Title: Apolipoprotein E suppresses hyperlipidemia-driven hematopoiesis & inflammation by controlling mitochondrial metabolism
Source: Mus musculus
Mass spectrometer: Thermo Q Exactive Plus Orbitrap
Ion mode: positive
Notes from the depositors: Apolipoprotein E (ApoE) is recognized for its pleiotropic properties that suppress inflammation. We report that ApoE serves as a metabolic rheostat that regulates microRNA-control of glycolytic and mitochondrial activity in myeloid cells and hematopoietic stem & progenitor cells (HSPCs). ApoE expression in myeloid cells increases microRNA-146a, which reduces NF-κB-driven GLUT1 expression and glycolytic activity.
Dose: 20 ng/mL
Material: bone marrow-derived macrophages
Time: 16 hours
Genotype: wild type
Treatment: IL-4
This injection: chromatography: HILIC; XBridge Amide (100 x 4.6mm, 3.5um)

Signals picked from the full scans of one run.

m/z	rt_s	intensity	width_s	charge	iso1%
200.0058	772	8.5e5	13	-	-
219.0503	772	4.0e5	18	-	-
115.0632	772	2.7e5	30	-	-
187.1552	772	2.5e5	10	-	-
165.0126	772	2.2e5	32	-	-
152.0219	772	1.7e5	22	-	-
172.1192	772	1.5e5	15	-	-
313.9652	772	1.5e5	12	-	-
215.9799	772	1.4e5	13	-	-
360.1271	772	9.2e4	12	-	-
589.0438	773	7.2e5	13	1	15
405.0089	773	3.6e5	12	-	-
422.0356	773	3.2e5	13	-	-
611.0250	773	2.8e5	10	-	-
164.9300	773	2.0e5	17	-	-
229.1409	773	1.8e5	116	-	-
221.9879	773	1.7e5	10	-	-
353.0265	773	1.2e5	7	-	-
605.0176	773	1.1e5	10	-	-
228.0217	773	1.0e5	20	-	-
348.3202	773	1.0e5	39	-	-
633.0068	773	8.8e4	8	-	-
335.9472	773	7.3e4	7	-	-
282.0087	773	7.3e4	8	-	-
324.0588	775	7.2e5	13	1	11
284.9723	775	4.8e5	22	-	-
142.9480	775	4.4e5	18	-	-
80.9479	775	4.3e5	22	-	-
331.0446	775	3.7e5	10	-	-
291.0821	775	3.3e5	10	-	-
351.0013	775	2.6e5	15	-	-
346.0407	775	2.3e5	13	-	-
315.0671	775	1.9e5	12	-	-
82.9449	775	1.6e5	46	-	-
218.9431	775	1.5e5	100	-	-
391.0655	775	1.5e5	8	-	-
62.9820	775	1.5e5	61	-	-
313.0638	775	1.5e5	10	-	-
183.9745	775	1.2e5	13	-	-
366.9751	775	8.5e4	12	-	-
104.9958	775	8.2e4	15	-	-
180.9037	775	7.8e4	10	-	-
368.0226	775	7.7e4	7	-	-
317.1318	775	7.3e4	12	-	-
202.9693	777	1.5e6	46	1	4
128.9535	777	6.4e5	15	-	-
262.9818	777	2.8e5	17	-	-
144.9274	777	2.2e5	13	-	-
247.0039	777	2.0e5	17	-	-
153.0635	777	1.7e5	113	-	-
344.9843	777	1.5e5	18	-	-
121.9744	777	1.3e5	25	-	-
114.0696	777	1.2e5	25	-	-
251.0322	777	1.0e5	15	-	-
162.9509	777	1.0e5	17	-	-
244.9540	777	9.4e4	12	-	-
135.0029	777	9.1e4	42	-	-
206.9874	777	9.1e4	8	-	-
106.9716	778	1.4e5	54	-	-
226.9877	778	1.2e5	18	-	-
366.0961	778	1.2e5	8	-	-
158.9221	778	1.0e5	22	-	-
238.0379	780	1.4e5	10	-	-
283.9576	780	1.0e5	12	-	-
104.9886	780	1.0e5	20	-	-
419.0073	780	8.4e4	8	-	-
104.9961	780	8.0e4	22	-	-
207.9722	782	7.3e5	29	-	-
375.0438	782	4.0e5	13	-	-
397.0259	782	1.8e5	13	-	-
319.0427	782	1.6e5	13	-	-
243.9489	782	1.3e5	32	-	-
353.0619	783	7.5e5	13	1	7
142.0205	783	5.8e5	12	-	-
223.9460	783	2.7e5	32	-	-
297.0609	783	2.2e5	15	-	-
267.9934	783	2.1e5	20	-	-
283.9671	783	1.7e5	27	-	-
494.0811	783	1.6e5	12	-	-
124.9375	783	1.2e5	23	-	-
289.9752	783	1.2e5	12	-	-
516.0634	783	1.0e5	12	-	-
173.0784	783	1.0e5	101	-	-
305.9488	783	1.0e5	29	-	-
261.9764	783	9.6e4	24	-	-
142.0141	783	7.7e4	17	-	-
245.9988	783	6.9e4	27	-	-
201.9642	785	1.2e6	29	-	-
327.0091	785	1.1e6	17	1	5
347.3166	785	4.0e5	54	-	-
348.9908	785	3.4e5	22	-	-
321.0011	785	2.6e5	15	-	-
142.0187	785	2.4e5	13	-	-
161.9928	785	2.4e5	29	-	-
281.0209	785	1.8e5	22	-	-
122.9644	785	1.5e5	100	-	-
305.1569	785	1.3e5	215	-	-
490.0104	785	1.3e5	17	-	-
114.0623	785	1.2e5	22	-	-
771.2616	785	1.0e5	10	-	-
203.9622	785	9.8e4	25	-	-
142.0355	785	9.8e4	18	-	-
141.2403	785	8.9e4	12	-	-
142.0373	785	8.2e4	22	-	-
179.9823	787	1.5e6	22	-	-
424.0643	787	1.1e6	12	1	7
446.0462	787	7.7e5	12	1	10
145.0970	787	5.0e5	15	-	-
468.0283	787	3.1e5	15	-	-
143.0236	787	2.6e5	20	-	-
364.0650	787	2.6e5	15	-	-
342.9830	787	2.3e5	17	-	-
227.0167	787	2.1e5	27	-	-
565.0832	787	1.7e5	12	-	-
265.0435	787	1.5e5	24	-	-
587.0654	787	1.5e5	10	-	-
364.9648	787	1.2e5	24	-	-
164.0011	787	1.1e5	18	-	-
164.0026	787	1.1e5	17	-	-
181.9804	787	9.6e4	22	-	-
609.0474	787	9.2e4	12	-	-
241.9856	787	8.9e4	13	-	-
164.0153	787	8.8e4	8	-	-
631.0277	787	8.2e4	10	-	-
217.9381	787	8.1e4	30	-	-
749.2797	787	8.0e4	17	-	-
511.9918	787	7.3e4	18	-	-
445.2329	787	7.1e4	51	-	-
631.1480	787	7.1e4	8	-	-
142.0322	788	5.8e5	17	-	-
142.0310	788	4.0e5	17	-	-
306.0752	788	3.1e5	10	-	-
397.1019	788	2.5e5	10	-	-
166.0127	788	1.4e5	18	-	-
142.0066	788	1.1e5	17	-	-
220.0036	788	1.1e5	15	-	-
328.0569	788	1.0e5	8	-	-
105.0466	788	8.5e4	18	-	-
142.0339	790	1.7e5	24	-	-
141.9641	790	1.2e5	13	-	-
590.0890	792	3.7e5	12	1	21
310.0085	792	1.7e5	13	-	-
710.0728	792	1.4e5	10	-	-
141.9624	792	1.4e5	20	-	-
444.0313	792	1.3e5	10	-	-
732.0555	792	1.0e5	8	-	-
147.0844	792	7.0e4	128	-	-
450.0184	793	1.1e6	19	1	10
569.0550	793	5.7e5	13	1	13
192.0502	793	3.4e5	10	-	-
591.0379	793	2.6e5	15	1	24
337.1715	793	2.5e5	15	-	-
465.9924	793	1.6e5	20	-	-
203.1401	793	1.2e5	8	-	-
248.1700	793	1.1e5	184	-	-
613.0186	793	1.1e5	17	-	-
320.2177	793	8.8e4	30	-	-
493.9823	793	7.4e4	19	-	-
171.1856	795	2.4e5	51	-	-
133.1335	795	9.6e4	25	-	-
487.9744	795	8.6e4	19	-	-
472.0004	797	2.4e5	22	-	-
164.0740	797	1.9e5	39	-	-
273.0370	797	1.0e5	12	-	-
308.0738	797	7.1e4	10	-	-
158.1652	799	7.0e5	212	-	-
204.1475	799	1.7e5	27	-	-
263.0527	799	1.5e5	10	-	-
278.0635	799	1.2e5	20	-	-
203.1408	799	1.1e5	30	-	-
203.1602	799	9.3e4	27	-	-
313.0292	799	8.6e4	10	-	-
114.0630	799	7.3e4	46	-	-
299.0849	799	7.1e4	8	-	-
277.1031	800	2.0e5	14	-	-
283.0192	800	1.5e5	19	-	-
243.0264	800	8.4e4	14	-	-
261.0371	802	1.7e5	14	-	-
225.1320	804	1.2e5	25	-	-
223.0746	805	2.9e5	17	-	-
464.2346	805	1.3e5	12	-	-
165.0135	805	1.3e5	71	-	-
219.1339	805	1.1e5	14	-	-
339.0463	805	1.1e5	9	-	-
241.9914	805	8.6e4	9	-	-
220.0093	807	5.7e5	12	-	-
340.0805	807	2.3e5	9	-	-
303.0474	807	1.3e5	15	-	-
368.0405	807	9.8e4	10	-	-
343.0395	807	9.3e4	10	-	-
235.9832	807	8.5e4	10	-	-
321.0579	807	7.8e4	10	-	-
263.0874	810	9.6e5	10	1	10
326.0609	812	4.5e5	13	1	10
217.1046	812	2.4e5	135	-	-
285.0692	812	2.0e5	14	-	-
348.0430	812	7.9e4	15	-	-
236.9982	814	1.7e6	13	1	7
316.0512	814	6.8e5	13	1	14
252.9721	814	5.3e5	15	-	-
297.0067	814	3.9e5	13	1	14
275.0249	814	3.2e5	13	-	-
258.9801	814	2.5e5	13	-	-
199.9990	814	2.1e5	19	-	-
331.0069	814	1.8e5	17	-	-
378.0168	814	1.5e5	13	-	-
315.0672	814	1.4e5	12	-	-
318.9884	814	1.1e5	12	-	-
205.1184	814	1.1e5	15	-	-
312.9812	814	8.5e4	14	-	-
342.0349	814	7.6e4	12	-	-
401.1390	814	7.3e4	22	-	-
295.1498	815	1.5e6	24	1	12
276.1554	815	1.3e6	15	1	13
186.0162	815	5.3e5	14	-	-
199.1442	815	3.5e5	17	-	-
338.0761	815	2.5e5	14	-	-
298.1372	815	2.5e5	15	-	-
298.0969	815	1.8e5	32	-	-
274.9540	815	1.6e5	13	-	-
297.0563	815	1.5e5	15	-	-
317.1318	815	1.2e5	24	-	-
207.9983	815	8.8e4	12	-	-
256.0301	815	7.7e4	10	-	-
360.0582	815	7.0e4	14	-	-
271.0537	817	1.7e5	14	-	-
249.0718	819	1.5e6	14	1	8
291.1299	819	1.9e5	12	-	-
262.1399	819	7.7e4	20	-	-
293.0356	821	9.1e4	10	-	-
287.0639	822	3.1e5	20	-	-
206.0434	822	1.5e5	18	-	-
400.1482	824	3.6e5	22	-	-
261.1309	824	2.0e5	135	-	-
331.1475	824	9.4e4	27	-	-
393.2091	824	9.3e4	76	-	-
309.1655	826	9.2e5	20	-	-
184.0801	826	5.3e5	18	-	-
283.0188	826	2.3e5	12	-	-
398.0820	826	2.2e5	15	-	-
369.0560	826	1.7e5	18	-	-
112.8957	826	1.5e5	46	-	-
532.1872	826	1.3e5	12	-	-
206.0634	826	1.2e5	18	-	-
349.1829	826	1.1e5	128	-	-
184.1647	826	9.6e4	8	-	-
487.1449	826	7.6e4	10	-	-
305.0008	826	7.2e4	10	-	-
168.9638	826	7.2e4	20	-	-
389.1211	827	1.4e6	12	1	11
325.0922	827	1.1e6	17	1	6
244.0112	827	6.5e5	18	-	-
347.0742	827	6.2e5	17	-	-
310.0401	827	4.5e5	17	-	-
323.1811	827	3.8e5	12	1	31
278.0636	827	3.6e5	13	-	-
304.0321	827	3.1e5	18	-	-
242.1262	827	2.6e5	12	-	-
426.9912	827	2.4e5	18	-	-
430.1614	827	2.4e5	20	-	-
124.9998	827	2.2e5	18	-	-
411.1031	827	2.0e5	13	-	-
326.0139	827	1.9e5	18	-	-
402.0978	827	1.9e5	27	-	-
348.0670	827	1.6e5	24	-	-
446.1352	827	1.5e5	18	-	-
364.0442	827	1.5e5	17	-	-
300.0066	827	1.4e5	12	-	-
420.0642	827	1.4e5	15	-	-
243.0266	827	1.3e5	10	-	-
308.5791	827	1.3e5	10	-	-
188.0081	827	1.2e5	17	-	-
588.0750	827	1.1e5	12	-	-
266.0109	827	1.1e5	18	-	-
285.9957	827	1.0e5	24	-	-
225.0154	827	1.0e5	12	-	-
395.1088	827	9.6e4	17	-	-
466.0847	827	9.6e4	10	-	-
444.1029	827	9.5e4	8	-	-
448.9733	827	9.4e4	10	-	-
457.1610	827	8.9e4	24	-	-
611.1011	827	8.6e4	15	-	-
418.1562	827	8.4e4	7	-	-
306.0931	827	8.2e4	10	-	-
346.0717	827	7.3e4	20	-	-
84.0570	827	7.0e4	67	-	-
288.0583	829	1.5e6	17	1	7
184.0667	829	1.0e6	13	-	-
422.0358	829	9.3e5	17	1	12
184.0819	829	8.4e5	17	-	-
284.0325	829	4.7e5	13	-	-
262.0507	829	4.6e5	12	-	-
357.1224	829	3.6e5	13	1	21
264.0139	829	3.6e5	20	-	-
184.1672	829	2.8e5	10	-	-
297.5881	829	2.6e5	12	-	-
206.0475	829	2.6e5	12	-	-
261.0370	829	2.4e5	13	-	-
323.0679	829	2.0e5	17	-	-
206.0655	829	2.0e5	18	-	-
405.0951	829	1.9e5	8	-	-
405.0091	829	1.8e5	15	-	-
307.0900	829	1.7e5	17	-	-
282.0412	829	1.5e5	18	-	-
184.0576	829	1.4e5	13	-	-
266.0638	829	1.2e5	18	-	-
98.9838	829	1.1e5	12	-	-
247.0818	829	1.0e5	13	-	-
278.9555	829	9.0e4	91	-	-
217.0465	829	8.7e4	7	-	-
84.0573	829	7.6e4	54	-	-
447.0802	829	7.5e4	15	-	-
376.1008	829	7.4e4	20	-	-
350.1109	829	7.1e4	24	-	-
205.1548	831	4.5e5	22	-	-
184.0623	831	4.3e5	15	-	-
612.1268	831	2.2e5	12	-	-
184.0875	831	1.4e5	22	-	-
184.0900	831	1.3e5	12	-	-
184.0946	831	1.2e5	13	-	-
166.0266	831	7.4e4	13	-	-
375.0981	834	3.1e5	25	-	-
386.1239	834	2.7e5	47	-	-
184.1010	834	1.2e5	20	-	-
279.9880	834	1.2e5	25	-	-
243.0742	836	1.8e5	13	-	-
184.1688	836	1.3e5	8	-	-
628.0648	837	9.0e4	8	-	-
606.0842	839	2.5e5	10	-	-
367.1822	839	7.3e4	20	-	-
290.1461	841	2.0e5	15	-	-
313.9913	842	8.0e4	10	-	-
292.0093	844	2.0e5	12	-	-
599.1862	849	5.6e5	14	1	26
149.1285	849	5.0e5	19	-	-
621.1675	849	1.2e5	15	-	-
262.1400	853	2.2e5	15	-	-
184.0701	853	1.6e5	9	-	-
488.0944	853	1.0e5	10	-	-
466.1123	854	3.9e5	12	1	17
449.0772	856	8.6e4	12	-	-
500.0231	856	7.6e4	15	-	-
344.9842	856	7.5e4	36	-	-
427.0949	858	4.4e5	10	1	13
598.0678	859	3.2e5	10	1	19
603.0235	859	1.1e5	9	-	-
160.9015	859	7.0e4	32	-	-
404.0252	861	3.5e5	17	1	12
426.0072	861	8.8e4	14	-	-
319.1611	861	7.8e4	14	-	-
122.9455	861	7.6e4	26	-	-
115.0866	863	1.5e6	7	-	-
78.9557	863	1.4e5	81	-	-
70.0652	866	7.7e5	8	-	-
243.0741	868	2.3e5	25	-	-
237.9789	868	1.2e5	54	-	-
124.0870	870	3.4e5	135	-	-
218.1862	870	8.6e4	37	-	-
573.9490	870	7.6e4	13	-	-
200.0736	870	7.5e4	44	-	-
242.6420	871	1.5e6	10	2	24
222.0549	871	1.4e6	32	-	-
206.0774	871	1.0e6	28	1	10
183.0614	871	9.5e5	32	-	-
175.1157	871	8.5e5	12	-	-
194.1176	871	5.2e5	130	-	-
133.0917	871	4.0e5	10	-	-
224.0881	871	3.3e5	30	-	-
177.0608	871	2.5e5	23	-	-
589.0088	871	2.5e5	17	-	-
133.1053	871	2.3e5	8	-	-
546.9990	871	2.3e5	22	1	26
215.0878	871	2.1e5	20	-	-
551.9519	871	2.1e5	15	1	31
295.1319	871	2.1e5	167	-	-
294.1730	871	1.7e5	232	-	-
124.0240	871	1.5e5	28	-	-
506.2780	871	1.3e5	23	-	-
214.6468	871	1.3e5	15	-	-
116.0660	871	1.0e5	10	-	-
338.1742	871	1.0e5	20	-	-
193.1183	871	9.2e4	150	-	-
157.0970	871	9.1e4	32	-	-
282.1787	871	9.1e4	27	-	-
174.1491	871	8.6e4	47	-	-
684.0521	871	8.0e4	12	-	-
445.2330	871	7.8e4	148	-	-
428.2865	871	7.7e4	17	-	-
171.0845	871	7.3e4	130	-	-
139.0502	871	7.3e4	20	-	-
231.0654	871	7.2e4	8	-	-
116.0747	871	7.1e4	12	-	-
152.0706	871	7.0e4	47	-	-
570.9985	873	1.2e6	18	1	28
484.2765	873	1.0e6	12	1	26
640.0919	873	7.8e5	17	1	21
222.0050	873	7.4e5	105	-	-
175.1086	873	5.4e5	10	-	-
199.0389	873	5.0e5	30	-	-
175.1090	873	4.8e5	38	-	-
